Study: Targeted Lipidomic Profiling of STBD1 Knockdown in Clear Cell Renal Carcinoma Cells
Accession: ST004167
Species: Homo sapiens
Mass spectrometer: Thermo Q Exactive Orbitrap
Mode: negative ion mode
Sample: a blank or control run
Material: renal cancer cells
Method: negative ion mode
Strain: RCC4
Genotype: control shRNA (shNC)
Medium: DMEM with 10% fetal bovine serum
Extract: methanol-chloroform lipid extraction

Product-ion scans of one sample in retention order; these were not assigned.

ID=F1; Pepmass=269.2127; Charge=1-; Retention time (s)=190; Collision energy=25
269.2125 -> 100
132.9770 -> 9
96.0358 -> 8

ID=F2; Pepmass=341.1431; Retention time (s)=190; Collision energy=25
341.1428 -> 100
317.8611 -> 10
297.2447 -> 57
222.8411 -> 41
158.9746 -> 25
116.9272 -> 46
115.9192 -> 31
103.0089 -> 10
100.9317 -> 23
75.0070 -> 20

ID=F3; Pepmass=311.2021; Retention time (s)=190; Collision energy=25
242.9470 -> 7
174.9552 -> 100
149.0965 -> 11

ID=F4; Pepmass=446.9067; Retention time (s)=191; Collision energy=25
242.9433 -> 50
174.9552 -> 100
121.5665 -> 11
103.3200 -> 11
97.4804 -> 15
79.8226 -> 13
77.6340 -> 10
76.6007 -> 13

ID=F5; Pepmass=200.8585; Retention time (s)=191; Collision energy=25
200.8588 -> 100
183.1025 -> 11
157.0866 -> 8
156.8986 -> 6
143.1069 -> 8
139.1119 -> 21
112.9287 -> 5
99.9241 -> 19
97.0277 -> 6
87.0381 -> 6

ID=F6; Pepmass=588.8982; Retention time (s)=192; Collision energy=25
562.0842 -> 54
460.3799 -> 55
248.9610 -> 69
112.9840 -> 100

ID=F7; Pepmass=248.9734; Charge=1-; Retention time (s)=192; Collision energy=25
248.9732 -> 100
112.9843 -> 1

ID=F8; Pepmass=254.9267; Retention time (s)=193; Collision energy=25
186.9400 -> 100
93.0445 -> 12
78.9572 -> 12

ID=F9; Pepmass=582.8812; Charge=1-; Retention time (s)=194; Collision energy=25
404.3132 -> 35
289.2218 -> 29
242.9439 -> 48
198.9171 -> 30
174.9557 -> 100
162.1261 -> 29

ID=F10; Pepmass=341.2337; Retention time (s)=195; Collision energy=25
341.2339 -> 26
297.2432 -> 100
222.8405 -> 52
158.9754 -> 42
116.9271 -> 55
115.9194 -> 35
100.9321 -> 19

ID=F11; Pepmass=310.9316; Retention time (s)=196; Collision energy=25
174.9554 -> 100
146.9605 -> 7
108.0192 -> 7

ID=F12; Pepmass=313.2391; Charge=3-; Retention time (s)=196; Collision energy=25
776.1591 -> 28
595.5305 -> 33
552.0453 -> 30
313.2378 -> 100
290.6120 -> 29
284.2493 -> 27
244.8964 -> 51
128.6376 -> 25
103.5826 -> 23
75.0069 -> 55

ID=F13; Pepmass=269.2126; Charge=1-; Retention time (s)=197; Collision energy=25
269.2126 -> 100
250.3134 -> 8
115.9091 -> 7

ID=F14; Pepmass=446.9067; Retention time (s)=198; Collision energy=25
242.9427 -> 35
174.9555 -> 100
97.4770 -> 16
94.3662 -> 11
86.3174 -> 12
75.1031 -> 12

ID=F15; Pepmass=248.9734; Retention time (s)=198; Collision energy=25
248.9731 -> 100
112.9843 -> 1

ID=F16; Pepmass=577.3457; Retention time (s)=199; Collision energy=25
439.8416 -> 39
430.7968 -> 40
304.9146 -> 76
277.1231 -> 100
160.8517 -> 35

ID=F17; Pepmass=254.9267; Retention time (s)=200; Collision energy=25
186.9396 -> 100
78.9479 -> 10

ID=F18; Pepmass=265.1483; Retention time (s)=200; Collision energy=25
265.1483 -> 100
241.1924 -> 12
219.8449 -> 25
175.9995 -> 13
145.9933 -> 13

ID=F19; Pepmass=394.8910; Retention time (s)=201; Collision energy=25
317.3729 -> 20
279.9701 -> 19
270.0651 -> 23
217.2331 -> 23
190.9279 -> 100
180.9927 -> 20
146.9375 -> 37
92.8623 -> 19

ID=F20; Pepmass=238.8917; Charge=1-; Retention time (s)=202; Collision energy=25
238.8911 -> 100
198.8083 -> 15
195.1383 -> 29
151.1136 -> 17
102.9558 -> 70
93.0042 -> 15

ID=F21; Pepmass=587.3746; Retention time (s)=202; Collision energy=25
584.1896 -> 64
365.4641 -> 50
277.1225 -> 100
97.4780 -> 74
86.1326 -> 45

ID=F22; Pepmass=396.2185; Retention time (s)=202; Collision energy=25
396.2180 -> 100
282.8976 -> 5
265.5314 -> 6
241.5978 -> 5
240.8615 -> 5
224.5681 -> 5
164.5181 -> 5
116.4006 -> 5
97.4761 -> 20
92.1920 -> 5

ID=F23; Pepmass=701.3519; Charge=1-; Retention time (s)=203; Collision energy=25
209.2668 -> 31
181.7041 -> 32
158.9750 -> 100
115.9192 -> 86
97.6547 -> 27
97.4776 -> 39
82.4833 -> 25
78.6026 -> 27

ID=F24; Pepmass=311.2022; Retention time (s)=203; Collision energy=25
271.0158 -> 7
186.0032 -> 7
183.8644 -> 7
174.9553 -> 100
163.9734 -> 8
146.9604 -> 17

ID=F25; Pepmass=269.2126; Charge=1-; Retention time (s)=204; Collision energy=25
269.2117 -> 100
257.9816 -> 7
105.0100 -> 7

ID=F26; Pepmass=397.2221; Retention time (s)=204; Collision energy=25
397.2224 -> 100
303.7812 -> 8
192.9283 -> 26
146.9228 -> 33
90.9317 -> 11
84.9012 -> 8

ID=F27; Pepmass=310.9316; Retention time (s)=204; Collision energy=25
175.1666 -> 6
174.9553 -> 100
146.9601 -> 8

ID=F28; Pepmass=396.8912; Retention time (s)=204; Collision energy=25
309.2260 -> 34
241.2343 -> 32
217.1681 -> 39
192.9290 -> 93
185.9221 -> 32
152.0796 -> 33
146.9227 -> 100

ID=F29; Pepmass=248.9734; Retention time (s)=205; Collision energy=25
248.9731 -> 100
112.9845 -> 1

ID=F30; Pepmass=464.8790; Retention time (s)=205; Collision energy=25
413.5014 -> 25
328.8486 -> 36
96.9581 -> 100

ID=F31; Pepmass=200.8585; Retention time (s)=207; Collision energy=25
200.8587 -> 100
183.1019 -> 9
157.0855 -> 9
139.1116 -> 23
115.9192 -> 7
99.9240 -> 13
75.0068 -> 9

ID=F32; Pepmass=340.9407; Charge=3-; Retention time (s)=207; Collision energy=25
655.1700 -> 25
297.2437 -> 74
250.7010 -> 30
243.2615 -> 25
222.8401 -> 100
158.9748 -> 46
115.9190 -> 24
97.4800 -> 51
97.4742 -> 37
75.0071 -> 27

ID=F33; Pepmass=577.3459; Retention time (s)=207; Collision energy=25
226.0213 -> 28
188.6123 -> 30
110.7936 -> 27
97.4770 -> 100
96.4539 -> 27

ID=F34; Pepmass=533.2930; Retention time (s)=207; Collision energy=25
520.1558 -> 16
465.3043 -> 100
316.3618 -> 15
213.8123 -> 14

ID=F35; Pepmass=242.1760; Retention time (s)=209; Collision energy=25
242.1749 -> 100
212.0308 -> 16
174.9559 -> 74
146.9597 -> 30

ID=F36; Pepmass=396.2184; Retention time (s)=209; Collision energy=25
396.2180 -> 100
214.0166 -> 1
132.9423 -> 1
98.2524 -> 1
97.4791 -> 1
94.4798 -> 1
77.5263 -> 1

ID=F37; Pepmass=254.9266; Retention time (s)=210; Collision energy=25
254.9276 -> 20
186.9409 -> 100
181.1520 -> 12
82.9572 -> 12
78.9570 -> 21

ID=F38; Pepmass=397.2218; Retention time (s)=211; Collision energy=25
397.2209 -> 100
389.1876 -> 8
253.0164 -> 7
192.9285 -> 20
146.9225 -> 24
86.9835 -> 6

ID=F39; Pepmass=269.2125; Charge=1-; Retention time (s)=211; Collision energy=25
269.2123 -> 100
225.2210 -> 12
218.0777 -> 10
157.8156 -> 12

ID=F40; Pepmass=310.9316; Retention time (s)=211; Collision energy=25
308.0026 -> 6
174.9553 -> 100
146.9603 -> 6

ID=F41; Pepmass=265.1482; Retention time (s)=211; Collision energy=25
265.1476 -> 100
219.8454 -> 22
208.7622 -> 12
129.1250 -> 12

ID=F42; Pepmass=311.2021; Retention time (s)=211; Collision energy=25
236.1247 -> 6
174.9553 -> 100
146.9596 -> 9

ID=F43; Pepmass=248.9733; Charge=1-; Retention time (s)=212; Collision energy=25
248.9731 -> 100
112.9843 -> 1

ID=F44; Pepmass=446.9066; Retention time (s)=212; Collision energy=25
242.9442 -> 60
217.5464 -> 18
176.4316 -> 16
174.9556 -> 100
114.5474 -> 20
97.4775 -> 23
92.9899 -> 16

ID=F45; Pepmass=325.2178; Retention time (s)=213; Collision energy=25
325.2174 -> 100
274.9207 -> 19
245.8691 -> 20
77.9574 -> 18

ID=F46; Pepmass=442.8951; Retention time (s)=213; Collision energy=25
129.9836 -> 52
126.3226 -> 54
103.7844 -> 64
102.9551 -> 100
94.1606 -> 64

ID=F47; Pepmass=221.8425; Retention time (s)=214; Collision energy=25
221.8423 -> 100
161.8930 -> 12
106.8486 -> 9

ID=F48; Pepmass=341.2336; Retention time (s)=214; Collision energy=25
297.2434 -> 100
222.8409 -> 74
158.9729 -> 40
145.0712 -> 21
115.9193 -> 59
100.9319 -> 26

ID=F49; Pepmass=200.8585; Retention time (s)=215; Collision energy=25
200.8589 -> 100
195.0441 -> 5
183.1023 -> 9
157.0860 -> 8
144.1091 -> 6
139.1123 -> 20
112.9288 -> 5
99.9240 -> 17
97.0282 -> 6

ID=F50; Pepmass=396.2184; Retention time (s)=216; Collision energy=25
396.2170 -> 100
191.9462 -> 11
156.9164 -> 9
117.3902 -> 10
108.5339 -> 10
106.4905 -> 10
104.8064 -> 12
97.4808 -> 12
97.4753 -> 12
92.4733 -> 10

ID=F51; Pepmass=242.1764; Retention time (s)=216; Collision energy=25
242.1759 -> 100
181.1584 -> 17
174.9552 -> 81
146.9603 -> 22

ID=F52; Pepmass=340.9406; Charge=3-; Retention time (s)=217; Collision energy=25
911.7331 -> 31
805.5609 -> 32
297.2438 -> 100
242.1396 -> 30
222.8407 -> 87
158.9746 -> 75
146.1891 -> 31
115.9189 -> 51
115.2343 -> 30
97.4758 -> 40

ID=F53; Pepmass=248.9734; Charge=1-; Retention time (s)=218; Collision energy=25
248.9731 -> 100
112.9844 -> 1

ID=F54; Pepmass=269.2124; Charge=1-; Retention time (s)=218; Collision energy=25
269.2123 -> 100
240.1190 -> 8

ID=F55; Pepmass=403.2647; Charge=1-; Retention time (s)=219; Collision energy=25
403.2640 -> 100
209.9402 -> 11
108.2202 -> 13
97.4791 -> 14
85.7135 -> 14

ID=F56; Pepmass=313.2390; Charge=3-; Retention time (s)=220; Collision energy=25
890.5671 -> 31
417.1483 -> 25
329.7390 -> 21
313.2382 -> 73
246.0061 -> 22
244.8966 -> 26
205.4966 -> 19
114.9343 -> 23
97.4772 -> 36
75.0072 -> 100

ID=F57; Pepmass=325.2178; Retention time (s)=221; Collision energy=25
325.2175 -> 100
242.9524 -> 13
228.3986 -> 15
215.1383 -> 13
110.8336 -> 15
104.3992 -> 16
97.4811 -> 14
97.4760 -> 18
75.3537 -> 12

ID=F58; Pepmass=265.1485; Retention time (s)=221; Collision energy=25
265.1480 -> 100
219.9589 -> 10
219.8458 -> 15
136.0614 -> 10

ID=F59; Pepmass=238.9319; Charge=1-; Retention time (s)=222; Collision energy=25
195.1387 -> 22
102.9554 -> 100

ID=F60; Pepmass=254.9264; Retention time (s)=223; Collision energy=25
225.0027 -> 9
186.9398 -> 100
